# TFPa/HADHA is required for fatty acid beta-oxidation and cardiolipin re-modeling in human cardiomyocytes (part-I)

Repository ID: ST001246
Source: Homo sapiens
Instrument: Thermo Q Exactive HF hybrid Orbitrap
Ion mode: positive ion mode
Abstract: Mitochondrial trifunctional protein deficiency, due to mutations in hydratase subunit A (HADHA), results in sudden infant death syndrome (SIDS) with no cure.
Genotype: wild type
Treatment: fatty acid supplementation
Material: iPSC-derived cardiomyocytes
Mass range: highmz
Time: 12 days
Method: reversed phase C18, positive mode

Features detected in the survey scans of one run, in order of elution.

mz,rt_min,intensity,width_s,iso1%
1941.4234,5.54,2.0e5,3,-
1958.9271,5.54,2.0e5,4,94
1958.4428,5.54,1.9e5,4,104
1942.9232,5.54,1.7e5,3,-
1612.6574,5.54,1.7e5,2,-
1573.5799,5.54,1.5e5,4,-
1568.6425,5.54,1.2e5,4,123
1977.9391,5.54,1.2e5,5,-
1563.6367,5.54,1.1e5,2,-
1530.6041,5.54,9.7e4,2,-
1560.6491,5.55,4.1e5,2,79
1500.1014,5.55,3.6e5,3,120
1589.1962,5.55,3.5e5,3,-
1599.6613,5.55,3.2e5,3,-
1619.1544,5.55,2.9e5,2,-
1581.6638,5.55,2.8e5,3,-
1628.1884,5.55,2.7e5,3,79
1564.6480,5.55,2.5e5,3,89
1573.5043,5.55,2.5e5,4,-
1584.6657,5.55,2.4e5,4,114
1572.6381,5.55,2.2e5,5,99
1946.4237,5.55,2.2e5,3,105
1952.9247,5.55,2.1e5,2,117
1934.4038,5.55,2.0e5,3,105
1526.6116,5.55,2.0e5,2,67
1933.9286,5.55,1.9e5,4,-
1944.9184,5.55,1.9e5,3,103
1919.9038,5.55,1.9e5,2,-
1966.4169,5.55,1.8e5,5,104
1921.8970,5.55,1.7e5,2,73
1547.6303,5.55,1.7e5,2,71
1928.9073,5.55,1.7e5,3,79
1955.4043,5.55,1.6e5,6,-
1920.4023,5.55,1.5e5,3,108
1614.1981,5.55,1.3e5,2,-
1917.8907,5.55,1.3e5,3,-
1466.0546,5.55,1.3e5,2,-
1637.1439,5.55,1.3e5,3,-
1554.6556,5.55,6.2e4,2,-
1688.2196,5.55,5.3e4,3,-
